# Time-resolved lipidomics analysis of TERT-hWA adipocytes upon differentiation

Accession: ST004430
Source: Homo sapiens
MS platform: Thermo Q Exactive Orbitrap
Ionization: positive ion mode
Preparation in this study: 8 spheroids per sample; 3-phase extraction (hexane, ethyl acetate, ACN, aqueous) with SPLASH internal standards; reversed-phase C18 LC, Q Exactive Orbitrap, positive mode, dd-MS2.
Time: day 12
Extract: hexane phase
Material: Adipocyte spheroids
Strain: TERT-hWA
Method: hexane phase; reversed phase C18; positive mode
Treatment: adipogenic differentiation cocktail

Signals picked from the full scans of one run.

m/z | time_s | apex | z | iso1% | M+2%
388.254 | 1144 | 5.7e4 | - | - | -
626.237 | 1144 | 5.7e4 | - | - | -
950.800 | 1147 | 3.8e5 | - | - | -
1055.671 | 1147 | 3.4e5 | 1 | 67 | -
829.727 | 1147 | 3.2e5 | - | - | -
949.801 | 1147 | 2.8e5 | - | - | -
936.690 | 1147 | 2.6e5 | - | - | -
977.655 | 1147 | 1.9e5 | - | - | -
954.844 | 1147 | 1.7e5 | - | - | -
1123.654 | 1147 | 1.6e5 | - | - | -
1045.642 | 1147 | 1.4e5 | - | - | -
830.728 | 1149 | 2.9e5 | - | - | -
272.149 | 1149 | 1.0e5 | - | - | -
817.709 | 1149 | 8.7e4 | - | - | -
256.851 | 1149 | 8.0e4 | - | - | -
268.175 | 1149 | 7.9e4 | - | - | -
281.165 | 1149 | 7.6e4 | - | - | -
584.474 | 1152 | 1.3e5 | - | - | -
252.189 | 1155 | 1.6e5 | - | - | -
352.305 | 1155 | 1.2e5 | - | - | -
936.819 | 1157 | 3.9e5 | 1 | 72 | -
364.342 | 1157 | 2.2e5 | - | - | -
546.343 | 1157 | 1.6e5 | - | - | -
513.419 | 1157 | 9.9e4 | - | - | -
577.520 | 1160 | 2.1e5 | - | - | -
1097.647 | 1160 | 1.7e5 | - | - | -
299.258 | 1160 | 9.9e4 | - | - | -
362.759 | 1160 | 6.7e4 | - | - | -
361.222 | 1163 | 3.7e5 | 1 | 21 | -
578.522 | 1163 | 1.6e5 | - | - | -
281.247 | 1163 | 1.5e5 | - | - | -
300.202 | 1163 | 1.3e5 | - | - | -
313.235 | 1163 | 1.1e5 | - | - | -
279.093 | 1165 | 3.2e5 | - | - | -
700.630 | 1165 | 2.6e5 | - | - | -
355.289 | 1165 | 8.5e4 | - | - | -
857.638 | 1168 | 2.8e5 | - | - | -
583.514 | 1168 | 1.9e5 | - | - | -
293.197 | 1168 | 1.6e5 | - | - | -
311.258 | 1168 | 1.5e5 | - | - | -
310.223 | 1168 | 1.3e5 | - | - | -
286.237 | 1168 | 1.2e5 | - | - | -
453.398 | 1168 | 1.1e5 | - | - | -
573.488 | 1171 | 1.6e5 | - | - | -
290.284 | 1171 | 1.0e5 | - | - | -
378.249 | 1173 | 2.8e5 | - | - | -
582.511 | 1173 | 2.6e5 | - | - | -
852.798 | 1173 | 2.2e5 | 1 | 34 | -
935.650 | 1173 | 1.6e5 | - | - | -
895.758 | 1173 | 1.2e5 | - | - | -
363.172 | 1173 | 1.1e5 | - | - | -
283.226 | 1173 | 7.3e4 | - | - | -
910.784 | 1176 | 2.6e5 | 1 | 51 | -
844.678 | 1176 | 1.8e5 | - | - | -
495.441 | 1176 | 1.6e5 | - | - | -
610.540 | 1176 | 8.9e4 | - | - | -
789.636 | 1179 | 2.4e5 | - | - | -
875.713 | 1179 | 2.1e5 | 1 | 77 | -
571.461 | 1179 | 6.8e4 | - | - | -
869.689 | 1181 | 3.3e5 | 1 | 37 | -
370.129 | 1181 | 9.8e4 | - | - | -
381.340 | 1181 | 7.4e4 | - | - | -
252.997 | 1181 | 6.9e4 | - | - | -
943.716 | 1184 | 2.3e5 | 1 | 73 | -
881.698 | 1184 | 1.6e5 | 1 | 70 | -
556.494 | 1184 | 1.0e5 | - | - | -
957.869 | 1184 | 9.3e4 | - | - | -
411.172 | 1184 | 8.2e4 | - | - | -
638.657 | 1184 | 6.9e4 | - | - | -
446.888 | 1184 | 6.4e4 | - | - | -
702.865 | 1187 | 1.9e5 | - | - | -
778.730 | 1187 | 1.5e5 | - | - | -
626.843 | 1187 | 7.5e4 | - | - | -
646.459 | 1187 | 7.1e4 | - | - | -
443.334 | 1187 | 6.5e4 | - | - | -
559.517 | 1187 | 5.4e4 | - | - | -
478.389 | 1190 | 1.7e5 | - | - | -
464.373 | 1190 | 1.6e5 | - | - | -
907.700 | 1190 | 1.2e5 | - | - | -
328.082 | 1190 | 1.2e5 | - | - | -
807.728 | 1190 | 1.1e5 | - | - | -
433.331 | 1190 | 8.9e4 | - | - | -
428.198 | 1190 | 8.9e4 | - | - | -
286.907 | 1190 | 7.8e4 | - | - | -
325.220 | 1190 | 6.8e4 | - | - | -
264.928 | 1190 | 6.6e4 | - | - | -
790.696 | 1190 | 6.2e4 | - | - | -
694.831 | 1190 | 6.0e4 | - | - | -
692.835 | 1192 | 2.0e5 | - | - | -
422.882 | 1192 | 1.7e5 | - | - | -
760.822 | 1192 | 1.3e5 | - | - | -
770.850 | 1192 | 1.2e5 | - | - | -
309.204 | 1192 | 1.0e5 | - | - | -
682.808 | 1192 | 9.7e4 | - | - | -
251.000 | 1192 | 9.6e4 | - | - | -
416.373 | 1192 | 9.5e4 | - | - | -
838.838 | 1192 | 9.1e4 | - | - | -
386.151 | 1192 | 8.5e4 | - | - | -
982.878 | 1192 | 8.1e4 | - | - | -
750.794 | 1192 | 7.9e4 | - | - | -
322.186 | 1192 | 7.2e4 | - | - | -
301.900 | 1192 | 7.1e4 | - | - | -
256.850 | 1192 | 6.5e4 | - | - | -
492.405 | 1195 | 3.5e5 | 1 | 32 | -
823.681 | 1195 | 3.3e5 | 1 | 59 | -
556.860 | 1195 | 2.9e5 | - | - | -
383.204 | 1195 | 2.5e5 | - | - | -
284.910 | 1195 | 2.2e5 | 3 | 33 | -
955.773 | 1195 | 2.1e5 | 1 | 72 | -
379.916 | 1195 | 1.9e5 | - | - | -
891.739 | 1195 | 1.7e5 | 1 | 69 | -
576.535 | 1195 | 1.5e5 | - | - | -
917.698 | 1195 | 1.5e5 | 1 | 59 | -
478.844 | 1195 | 1.4e5 | - | - | -
429.240 | 1195 | 1.3e5 | - | - | -
437.875 | 1195 | 1.2e5 | - | - | -
412.853 | 1195 | 1.2e5 | - | - | -
515.891 | 1195 | 1.1e5 | - | - | -
380.279 | 1195 | 1.0e5 | - | - | -
558.857 | 1195 | 9.9e4 | - | - | -
369.887 | 1195 | 9.7e4 | - | - | -
505.863 | 1195 | 8.9e4 | - | - | -
708.511 | 1195 | 8.5e4 | - | - | -
256.175 | 1195 | 8.3e4 | - | - | -
971.746 | 1195 | 8.0e4 | - | - | -
255.058 | 1195 | 8.0e4 | - | - | -
344.104 | 1195 | 7.7e4 | - | - | -
616.814 | 1195 | 6.9e4 | - | - | -
358.250 | 1195 | 6.8e4 | - | - | -
850.701 | 1195 | 6.8e4 | - | - | -
732.602 | 1195 | 6.8e4 | - | - | -
320.316 | 1195 | 6.2e4 | - | - | -
641.838 | 1195 | 5.9e4 | - | - | -
829.668 | 1198 | 3.5e5 | 1 | 55 | -
324.217 | 1198 | 3.2e5 | - | - | -
335.125 | 1198 | 2.7e5 | 1 | 21 | -
634.877 | 1198 | 2.5e5 | - | - | -
624.848 | 1198 | 2.2e5 | - | - | -
358.201 | 1198 | 2.1e5 | - | - | -
354.894 | 1198 | 1.8e5 | - | - | -
447.904 | 1198 | 1.7e5 | - | - | -
410.856 | 1198 | 1.6e5 | - | - | -
299.110 | 1198 | 1.5e5 | - | - | -
311.929 | 1198 | 1.4e5 | - | - | -
490.869 | 1198 | 1.4e5 | - | - | -
342.869 | 1198 | 1.3e5 | - | - | -
288.955 | 1198 | 1.2e5 | - | - | -
420.319 | 1198 | 1.2e5 | - | - | -
546.831 | 1198 | 1.1e5 | - | - | -
569.433 | 1198 | 1.0e5 | - | - | -
614.819 | 1198 | 1.0e5 | - | - | -
319.224 | 1198 | 1.0e5 | - | - | -
815.785 | 1198 | 9.4e4 | - | - | -
828.806 | 1198 | 9.4e4 | - | - | -
480.841 | 1198 | 9.2e4 | - | - | -
344.866 | 1198 | 8.6e4 | - | - | -
274.881 | 1198 | 7.7e4 | - | - | -
573.851 | 1198 | 6.9e4 | - | - | -
366.264 | 1198 | 6.8e4 | - | - | -
261.110 | 1198 | 6.7e4 | - | - | -
284.993 | 1198 | 5.9e4 | - | - | -
764.573 | 1200 | 2.3e5 | 1 | 49 | -
441.297 | 1200 | 1.0e5 | - | - | -
257.136 | 1200 | 9.2e4 | - | - | -
378.900 | 1200 | 8.6e4 | - | - | -
352.248 | 1200 | 8.6e4 | - | - | -
372.066 | 1200 | 8.0e4 | - | - | -
700.255 | 1200 | 7.7e4 | - | - | -
374.063 | 1200 | 7.5e4 | - | - | -
548.828 | 1200 | 7.5e4 | - | - | -
406.280 | 1200 | 7.1e4 | - | - | -
267.159 | 1200 | 5.5e4 | - | - | -
288.180 | 1200 | 5.5e4 | - | - | -
945.731 | 1203 | 3.6e5 | 1 | 61 | -
912.801 | 1203 | 3.6e5 | 1 | 59 | -
954.843 | 1203 | 1.1e5 | - | - | -
560.423 | 1203 | 1.0e5 | - | - | -
1130.812 | 1203 | 9.9e4 | - | - | -
658.509 | 1203 | 9.6e4 | - | - | -
363.930 | 1203 | 8.3e4 | - | - | -
1128.798 | 1203 | 7.8e4 | - | - | -
470.246 | 1203 | 6.9e4 | - | - | -
990.873 | 1206 | 1.9e5 | - | - | -
414.313 | 1206 | 1.6e5 | - | - | -
356.279 | 1206 | 9.2e4 | - | - | -
340.929 | 1206 | 7.2e4 | - | - | -
335.221 | 1206 | 6.7e4 | - | - | -
937.699 | 1208 | 2.8e5 | - | - | -
1015.713 | 1208 | 2.6e5 | - | - | -
1083.701 | 1208 | 1.9e5 | - | - | -
857.760 | 1208 | 1.8e5 | - | - | -
964.721 | 1208 | 1.6e5 | - | - | -
978.831 | 1208 | 1.4e5 | - | - | -
879.650 | 1208 | 1.3e5 | - | - | -
351.243 | 1208 | 1.3e5 | - | - | -
976.829 | 1208 | 1.3e5 | - | - | -
859.763 | 1208 | 1.1e5 | - | - | -
787.677 | 1208 | 1.1e5 | - | - | -
399.308 | 1208 | 7.7e4 | - | - | -
363.252 | 1208 | 7.5e4 | - | - | -
